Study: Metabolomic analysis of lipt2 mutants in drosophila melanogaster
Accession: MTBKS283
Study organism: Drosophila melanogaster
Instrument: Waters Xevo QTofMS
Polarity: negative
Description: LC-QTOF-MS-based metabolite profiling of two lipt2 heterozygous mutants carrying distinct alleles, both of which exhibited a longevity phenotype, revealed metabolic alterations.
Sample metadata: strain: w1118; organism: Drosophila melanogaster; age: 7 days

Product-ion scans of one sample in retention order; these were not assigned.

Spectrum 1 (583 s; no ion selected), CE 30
m/e	RA
55.9258	0.118
59.0126	1.000
59.2427	0.118
84.0497	0.118
93.6616	0.118
102.9574	0.177
112.9891	0.235
113.0269	0.118
156.9727	0.314
174.8230	0.177
174.9881	0.353
202.9771	0.294
217.0100	0.177
558.8980	0.235

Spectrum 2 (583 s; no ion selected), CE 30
m/e	RA
59.0170	1.000
65.6476	0.133
73.5512	0.133
82.9604	0.133
87.0017	0.133
92.9246	0.267
112.9894	0.400
124.7188	0.133
141.0185	0.467
142.9565	0.200
156.9776	0.473
202.9829	0.200
217.0083	0.263
505.9793	0.267

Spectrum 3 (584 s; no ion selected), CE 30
m/e	RA
59.0145	1.000
61.4087	0.095
104.2242	0.095
112.9849	0.571
126.9876	0.095
141.0149	0.190
156.9934	0.143
157.1426	0.143
158.9981	0.143
173.0098	0.190
188.9712	0.190
202.9893	0.143
217.0072	0.273
558.8962	0.190

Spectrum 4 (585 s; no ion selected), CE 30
m/e	RA
59.0146	1.000
78.9565	0.118
91.0509	0.118
104.9566	0.118
126.9983	0.235
141.0097	0.294
156.9759	0.471
157.0234	0.177
162.9187	0.177
170.9771	0.177
175.0009	0.177
202.9830	0.294
217.0083	0.232
558.9133	0.177

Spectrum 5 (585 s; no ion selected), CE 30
m/e	RA
59.0139	1.000
95.0600	0.143
97.7330	0.143
112.9891	0.392
114.0643	0.143
125.1043	0.143
126.9960	0.214
142.9696	0.214
156.9819	0.489
159.0073	0.286
173.0151	0.286
202.9830	0.286
217.0053	0.353
529.9524	0.214

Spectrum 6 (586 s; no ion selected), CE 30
m/e	RA
59.0145	1.000
59.2373	0.105
75.0050	0.105
90.9978	0.158
94.9297	0.105
112.9863	0.421
129.0999	0.158
141.0261	0.158
142.9607	0.158
156.9823	0.211
174.9893	0.211
202.9739	0.281
217.0085	0.421
558.9133	0.158

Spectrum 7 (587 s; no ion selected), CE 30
m/e	RA
59.0166	1.000
61.6872	0.154
98.0026	0.154
104.4664	0.154
112.9845	0.539
119.0445	0.231
126.9925	0.287
156.9976	0.231
174.9982	0.308
209.0838	0.385
217.0017	0.918
429.4750	0.231
535.8737	0.231
646.9356	0.231

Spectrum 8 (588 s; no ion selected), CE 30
m/e	RA
59.0174	1.000
68.9960	0.177
78.9609	0.177
92.0334	0.294
112.9866	0.353
127.0033	0.177
137.0120	0.254
141.0114	0.177
156.9810	0.471
173.0100	0.177
174.9858	0.457
188.9866	0.235
217.0035	0.294
558.8997	0.235

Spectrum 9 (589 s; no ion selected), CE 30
m/e	RA
59.0134	1.000
63.5079	0.105
89.0235	0.105
102.9656	0.106
112.9834	0.211
127.0300	0.157
141.0158	0.238
156.9694	0.158
158.9203	0.316
169.0488	0.158
173.0151	0.211
202.9940	0.158
209.0886	0.158
217.0151	0.158

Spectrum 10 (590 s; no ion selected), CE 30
m/e	RA
59.0143	1.000
92.0232	0.115
94.9412	0.115
102.9584	0.192
104.9476	0.115
119.0350	0.154
137.0248	0.115
156.9822	0.231
202.9983	0.115
209.0756	0.231
217.0099	0.192
256.8589	0.115
408.0026	0.115
814.4163	0.115

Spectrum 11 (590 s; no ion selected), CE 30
m/e	RA
59.0129	1.000
60.0207	0.167
60.6559	0.111
92.0257	0.333
92.9379	0.222
102.9560	0.111
112.9845	0.222
126.9953	0.278
156.9866	0.269
158.9323	0.167
174.0228	0.167
175.0063	0.226
202.9830	0.222
216.9934	0.167

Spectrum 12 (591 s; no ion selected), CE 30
m/e	RA
59.0151	1.000
78.9591	0.133
96.9232	0.133
102.9589	0.210
104.9529	0.133
112.9867	0.600
127.0009	0.267
141.0202	0.200
156.9796	0.267
158.9265	0.333
174.9906	0.333
202.9874	0.333
209.0824	0.200
217.0043	0.333
